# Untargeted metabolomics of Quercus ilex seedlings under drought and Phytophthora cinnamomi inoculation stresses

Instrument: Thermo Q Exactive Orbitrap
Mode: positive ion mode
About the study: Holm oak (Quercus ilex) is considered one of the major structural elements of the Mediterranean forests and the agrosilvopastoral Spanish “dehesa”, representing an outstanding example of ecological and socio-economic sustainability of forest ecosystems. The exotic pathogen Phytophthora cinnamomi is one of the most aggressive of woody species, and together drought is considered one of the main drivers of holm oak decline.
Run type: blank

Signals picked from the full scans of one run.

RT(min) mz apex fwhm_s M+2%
10.35 322.243 2.4e5 4 -
10.35 143.950 2.2e5 4 -
10.35 303.229 2.1e5 3 -
10.35 556.441 1.2e6 4 -
10.35 605.423 1.1e6 4 -
10.35 495.388 3.6e5 3 -
10.35 327.229 2.8e5 2 -
10.35 133.039 2.5e5 5 -
10.36 116.990 9.8e5 37 -
10.36 600.467 7.7e5 4 -
10.36 649.449 5.3e5 5 -
10.36 245.158 3.3e5 2 -
10.36 380.245 2.7e5 4 -
10.36 239.148 2.6e5 3 -
10.36 267.171 2.4e5 3 -
10.36 539.415 2.3e5 2 -
10.36 259.094 3.3e5 58 -
10.36 425.214 2.2e5 3 -
10.36 218.994 2.1e5 7 -
10.37 323.219 8.8e5 3 -
10.37 352.245 3.7e5 2 -
10.37 350.266 3.4e5 2 -
10.37 316.212 2.4e5 7 -
10.37 159.967 2.4e5 15 -
10.37 235.085 2.2e5 6 -
10.37 116.993 2.1e5 3 -
10.38 371.162 1.8e6 14 -
10.38 276.230 5.5e5 2 -
10.38 429.197 3.2e5 8 -
10.38 644.493 3.0e5 4 -
10.38 210.006 2.8e5 15 -
10.38 270.910 2.1e5 8 -
10.38 349.181 5.7e5 11 -
10.38 367.245 5.1e5 4 -
10.38 106.999 2.7e5 10 -
10.38 267.120 2.2e5 6 -
10.38 206.089 1.9e5 4 -
10.39 233.147 2.6e5 13 -
10.39 135.080 2.5e5 2 -
10.39 340.393 5.1e5 3 -
10.39 357.146 4.8e5 7 -
10.39 751.517 3.4e5 7 -
10.39 494.841 3.4e5 5 -
10.39 349.213 2.4e5 3 -
10.40 116.982 9.4e5 10 -
10.40 450.814 4.6e5 5 -
10.40 663.464 8.0e5 7 -
10.40 475.305 5.9e5 6 -
10.40 200.974 2.7e5 15 -
10.40 165.988 2.2e5 2 -
10.40 167.982 2.0e5 10 -
10.41 149.018 1.0e6 58 -
10.41 453.292 7.2e5 6 -
10.41 519.332 3.8e5 5 -
10.41 472.828 3.3e5 6 -
10.41 167.988 2.5e5 24 -
10.41 277.213 1.6e6 2 -
10.41 619.438 1.1e6 7 -
10.41 291.195 7.7e5 2 -
10.41 255.232 4.8e5 2 -
10.41 428.801 4.4e5 7 -
10.41 497.318 4.2e5 6 -
10.41 133.040 2.4e5 4 -
10.42 179.070 1.5e6 2 -
10.42 161.059 9.2e5 2 -
10.42 329.150 5.6e5 1 -
10.42 406.788 5.2e5 6 -
10.42 289.273 2.9e5 8 -
10.42 708.494 2.5e5 5 -
10.42 83.010 1.9e5 3 -
10.42 307.224 1.2e6 4 -
10.42 394.352 3.8e5 10 -
10.42 451.317 2.1e5 2 -
10.43 570.457 6.8e5 7 -
10.43 658.509 4.5e5 7 -
10.43 295.263 3.4e5 7 -
10.43 375.250 2.8e5 2 -
10.43 129.091 2.5e5 2 -
10.43 746.561 2.0e5 2 -
10.43 421.340 5.9e5 2 -
10.43 171.138 3.5e5 3 -
10.43 197.042 2.3e5 2 -
10.44 116.982 1.1e6 4 -
10.44 409.266 8.9e5 6 -
10.44 707.491 6.1e5 7 -
10.44 315.184 5.9e5 2 -
10.44 371.219 5.1e5 2 -
10.44 399.358 4.6e5 2 -
10.44 133.029 2.5e5 10 -
10.44 554.854 2.4e5 7 -
10.44 431.279 9.6e5 6 -
10.44 387.253 8.1e5 6 -
10.44 365.240 4.0e5 7 -
10.44 620.442 3.7e5 7 -
10.44 392.292 3.3e5 1 -
10.44 702.535 3.2e5 5 -
10.44 283.224 2.8e5 3 -
10.44 527.434 2.3e5 4 -
10.44 346.957 2.2e5 5 -
10.44 795.543 2.1e5 3 -
10.44 85.028 1.9e5 3 -
10.45 336.326 1.1e6 3 -
10.45 352.321 9.4e5 2 -
10.45 390.276 2.8e5 1 -
10.46 353.208 1.3e6 2 -
10.46 292.284 8.4e5 2 -
10.46 313.213 6.4e5 2 -
10.46 439.266 4.4e5 2 -
10.46 305.157 2.7e5 6 -
10.46 248.937 2.2e5 7 -
10.47 332.279 8.6e5 2 -
10.47 273.206 4.2e5 2 -
10.47 399.205 3.0e5 2 -
10.47 359.210 2.7e5 3 -
10.47 167.982 2.3e5 3 -
10.47 177.091 2.2e5 5 -
10.47 319.284 8.6e5 2 -
10.47 336.310 7.6e5 2 -
10.47 767.412 6.4e5 2 -
10.47 399.178 3.3e5 3 -
10.47 319.224 2.4e5 9 -
10.47 139.112 2.1e5 1 -
10.47 383.203 2.1e5 2 -
10.47 267.157 2.1e5 13 -
10.47 377.196 2.0e5 1 -
10.48 380.337 5.6e5 2 -
10.48 363.310 5.0e5 2 -
10.48 424.363 4.4e5 2 -
10.48 416.424 4.2e5 2 -
10.48 303.229 4.1e5 3 -
10.48 556.441 2.9e5 2 -
10.48 649.449 2.7e5 2 -
10.48 143.068 2.4e5 22 -
10.48 243.106 2.0e5 3 -
10.48 473.344 1.6e6 2 -
10.48 517.370 9.2e5 2 -
10.48 561.397 6.6e5 2 -
10.48 512.415 4.6e5 2 -
10.48 116.948 2.2e5 5 -
10.48 206.089 2.0e5 5 -
10.49 291.229 3.4e5 19 -
10.49 131.995 2.4e5 10 -
10.49 161.969 2.4e5 4 -
10.49 171.033 2.1e5 4 -
10.49 218.994 2.0e5 7 -
10.49 116.982 8.7e5 4 -
10.49 361.234 6.4e5 5 -
10.50 399.211 9.2e5 2 -
10.50 309.240 1.5e6 3 -
10.50 335.221 1.1e6 2 -
10.50 269.247 4.3e5 3 -
10.50 377.228 3.4e5 2 -
10.50 479.349 2.8e5 1 -
10.50 306.248 2.6e5 35 -
10.50 136.112 2.6e5 10 -
10.50 285.131 2.0e5 2 -
10.51 267.229 1.4e6 6 -
10.51 150.969 2.4e5 9 -
10.51 116.982 1.0e6 2 -
10.51 201.037 2.2e5 7 -
10.52 351.250 1.9e6 4 -
10.52 116.981 9.4e5 10 -
10.52 141.091 2.3e5 9 -
10.52 165.988 2.3e5 3 -
10.52 223.166 2.2e5 7 -
10.52 295.224 3.8e5 3 -
10.52 357.146 3.5e5 2 -
10.52 281.245 2.2e5 5 -
10.52 270.910 2.1e5 8 -
10.53 302.245 1.8e6 2 -
10.53 280.263 6.8e5 2 -
10.53 371.101 3.2e5 1 -
10.53 185.078 3.1e5 46 -
10.53 195.099 2.7e5 41 -
10.53 133.040 2.4e5 3 -
10.53 559.131 9.5e5 2 -
10.53 554.175 5.1e5 2 -
10.53 289.273 2.8e5 4 -
10.53 306.300 2.5e5 2 -
10.53 120.102 2.4e5 5 -
10.54 327.229 7.0e5 3 -
10.54 107.070 5.8e5 3 -
10.54 130.965 4.6e5 3 -
10.54 237.074 2.6e5 26 -
10.54 305.157 2.4e5 3 -
10.54 333.276 2.0e5 3 -
10.54 292.261 5.6e5 2 -
10.54 313.273 4.1e5 5 -
10.54 270.279 3.5e5 2 -
10.54 215.100 2.4e5 4 -
10.54 199.130 2.3e5 4 -
10.54 369.297 2.3e5 8 -
10.54 130.122 2.2e5 2 -
10.54 155.104 2.1e5 2 -
10.54 159.982 2.1e5 4 -
10.55 350.326 1.8e6 3 -
10.55 151.096 1.2e6 3 -
10.55 195.122 9.2e5 3 -
10.55 614.483 7.5e5 4 -
10.55 333.299 4.6e5 4 -
10.55 352.254 4.0e5 3 -
10.55 658.509 3.9e5 6 -
10.55 89.059 3.1e5 4 -
10.55 241.177 3.1e5 32 -
10.55 349.271 2.8e5 2 -
10.55 203.183 2.6e5 45 -
10.56 377.325 1.7e6 3 -
10.56 619.438 1.4e6 5 -
10.56 116.982 1.1e6 2 -
10.56 339.250 9.5e5 3 -
10.56 457.313 5.2e5 3 -
10.56 239.148 4.5e5 3 -
10.56 509.404 4.3e5 4 -
10.56 413.323 2.8e5 6 -
10.56 195.065 2.6e5 8 -
10.56 186.045 2.4e5 3 -
10.56 223.130 2.3e5 16 -
10.56 267.120 2.1e5 5 -
10.56 570.457 1.3e6 4 -
10.56 421.352 1.0e6 3 -
10.56 663.464 7.9e5 6 -
10.56 465.378 7.4e5 4 -
10.56 413.287 7.2e5 3 -
10.56 501.339 4.0e5 2 -
10.56 255.231 3.7e5 3 -
10.56 517.370 3.2e5 2 -
10.56 127.073 2.8e5 68 -
10.56 229.141 2.1e5 4 -
10.57 304.299 3.3e5 23 -
10.57 189.043 2.9e5 98 -
10.57 116.993 2.7e5 6 -
10.57 252.166 3.6e5 3 -
10.57 365.266 2.8e5 3 -
10.57 274.179 2.7e5 2 -
10.58 369.260 9.1e5 2 -
10.58 106.040 2.8e5 83 -
10.58 153.948 2.4e5 3 -
10.58 335.292 3.8e5 2 -
10.59 149.006 1.0e6 51 -
10.59 346.331 1.8e6 2 -
10.59 325.235 1.5e6 2 -
10.59 383.264 1.3e6 2 -
10.59 332.315 1.2e6 2 -
10.59 247.241 1.2e6 2 -
10.59 473.245 1.1e6 2 -
10.59 84.317 1.0e6 2 -
10.59 467.228 8.1e5 2 -
10.59 383.326 6.3e5 2 -
10.59 344.315 6.2e5 2 -
10.59 417.214 5.6e5 2 -
10.59 338.291 5.0e5 2 -
10.59 415.214 4.0e5 2 -
10.59 329.305 3.6e5 1 -
10.59 451.212 3.4e5 2 -
10.59 147.050 3.1e5 87 -
10.59 109.101 2.7e5 8 -
10.60 368.424 1.3e6 3 -
10.60 130.965 4.1e5 3 -
10.60 425.286 3.8e5 2 -
10.60 383.203 2.8e5 6 -
10.60 210.006 2.8e5 8 -
10.60 365.240 2.7e5 6 -
10.60 171.033 2.6e5 14 -
10.60 243.106 2.5e5 5 -
10.60 199.169 2.3e5 4 -
10.60 408.918 2.1e5 3 -
10.60 218.994 2.5e5 4 -
10.60 85.028 2.3e5 3 -
10.60 116.948 2.2e5 5 -
10.61 155.001 2.9e5 45 -
10.61 125.096 2.2e5 2 -
10.61 159.982 2.2e5 10 -
10.61 199.130 2.2e5 3 -
10.61 489.264 2.1e5 4 -
10.62 427.303 4.2e5 3 -
10.62 781.427 3.5e5 2 -
10.62 133.029 2.6e5 13 -
10.62 104.107 2.3e5 13 -
10.62 267.229 8.4e5 4 -
10.62 375.323 3.3e5 2 -
10.62 471.329 2.9e5 2 -
10.62 156.026 2.1e5 4 -
10.63 339.250 1.2e6 2 -
10.63 340.393 4.5e5 2 -
10.63 371.232 3.4e5 4 -
10.63 83.010 2.4e5 4 -
10.63 170.957 2.2e5 6 -
10.63 109.063 2.1e5 6 -
10.63 499.127 5.7e5 3 -
10.63 130.965 4.5e5 4 -
10.63 445.119 2.3e5 2 -
10.63 298.915 2.2e5 8 -
10.64 494.172 2.8e5 1 -
10.64 291.229 2.7e5 4 -
10.64 285.167 2.1e5 2 -
10.65 377.266 1.8e6 2 -
10.65 233.147 3.4e5 43 -
10.65 317.178 3.1e5 3 -
10.65 312.362 2.3e5 2 -
10.65 241.104 2.3e5 10 -
10.65 141.091 2.3e5 1 -
10.65 174.029 2.1e5 5 -
10.65 383.276 4.0e5 6 -
10.65 438.503 2.8e5 2 -
10.65 171.138 2.3e5 2 -
10.65 201.037 2.2e5 3 -
10.65 352.254 2.2e5 3 -
10.66 116.982 1.0e6 10 -
10.66 299.189 3.3e5 1 -
10.66 116.982 1.1e6 5 -
10.66 405.203 6.5e5 3 -
10.66 132.065 2.8e5 24 -
10.67 149.018 1.2e6 6 -
10.67 116.990 9.9e5 7 -
10.67 303.229 3.0e5 3 -
10.67 167.988 2.4e5 12 -
10.67 272.185 2.3e5 5 -
10.67 408.918 2.1e5 2 -
10.67 244.910 2.0e5 2 -
10.67 300.289 4.8e5 2 -
10.67 346.957 2.3e5 4 -
10.67 371.162 2.1e5 3 -
10.68 305.245 1.8e6 6 -
10.68 295.151 2.3e5 2 -
10.68 312.259 2.2e5 2 -
10.68 121.982 1.9e5 3 -
10.68 217.083 2.6e5 4 -
10.68 304.932 2.3e5 7 -
10.69 130.965 4.4e5 7 -
10.69 532.389 2.7e5 1 -
10.69 282.221 2.3e5 2 -
10.69 229.141 2.3e5 3 -
10.70 149.006 1.1e6 11 -
10.70 116.982 1.0e6 7 -
10.70 349.271 2.9e5 10 -
10.70 409.292 2.8e5 1 -
10.70 340.215 2.9e5 1 -
10.70 161.985 2.2e5 3 -
10.70 278.893 2.1e5 10 -
10.71 281.245 7.3e5 4 -
10.71 295.224 4.6e5 3 -
10.71 200.974 2.6e5 5 -
10.71 181.000 1.9e5 2 -
10.71 124.937 1.9e5 2 -
10.71 193.055 3.1e5 12 -
10.71 244.910 3.0e5 10 -
10.71 304.894 2.4e5 6 -
10.71 217.032 2.3e5 3 -
10.71 270.910 2.3e5 8 -
10.71 312.897 1.9e5 2 -
10.72 167.031 3.3e5 71 -
10.72 165.988 2.7e5 17 -
10.72 402.902 1.9e5 3 -
10.72 395.276 3.3e5 3 -
10.72 376.318 3.0e5 1 -
10.73 677.480 3.1e5 4 -
10.73 875.412 2.9e5 1 -
10.73 133.040 2.9e5 6 -
10.73 213.073 2.2e5 10 -
10.74 628.499 2.7e5 4 -
10.74 289.925 2.2e5 3 -
10.74 361.271 2.0e5 2 -
10.74 589.428 1.1e6 5 -
10.74 540.446 8.4e5 4 -
10.74 584.472 5.0e5 4 -
10.74 107.070 4.7e5 4 -
10.74 83.010 2.5e5 4 -
10.74 89.059 2.4e5 5 -
10.74 295.151 1.9e5 2 -
10.75 545.402 1.8e6 3 -
10.75 408.368 1.6e6 3 -
10.75 496.420 1.2e6 3 -
10.75 151.096 8.0e5 3 -
10.75 391.341 7.6e5 3 -
10.75 633.454 6.4e5 5 -
10.75 281.208 2.2e5 4 -
10.75 363.287 1.9e5 2 -
10.75 310.201 1.9e5 2 -
10.75 452.394 1.4e6 3 -
10.75 303.232 1.3e6 3 -
10.75 364.341 9.4e5 3 -
10.75 427.303 5.0e5 3 -
10.75 195.122 4.5e5 4 -
10.75 176.128 2.9e5 3 -
10.75 285.167 2.1e5 6 -
10.76 663.564 5.7e5 2 -
10.76 351.286 4.8e5 3 -
10.76 313.273 3.2e5 9 -
10.76 174.029 1.9e5 2 -
10.76 291.229 4.9e5 2 -
10.76 164.001 2.9e5 132 -
10.76 150.018 2.7e5 3 -
10.76 217.032 2.2e5 6 -
10.76 192.979 2.1e5 3 -
10.77 197.042 2.2e5 2 -
10.77 258.926 1.9e5 9 -
10.77 331.208 3.3e5 16 -
10.78 371.162 6.9e5 7 -
10.78 320.235 6.8e5 2 -
10.78 161.096 5.8e5 2 -
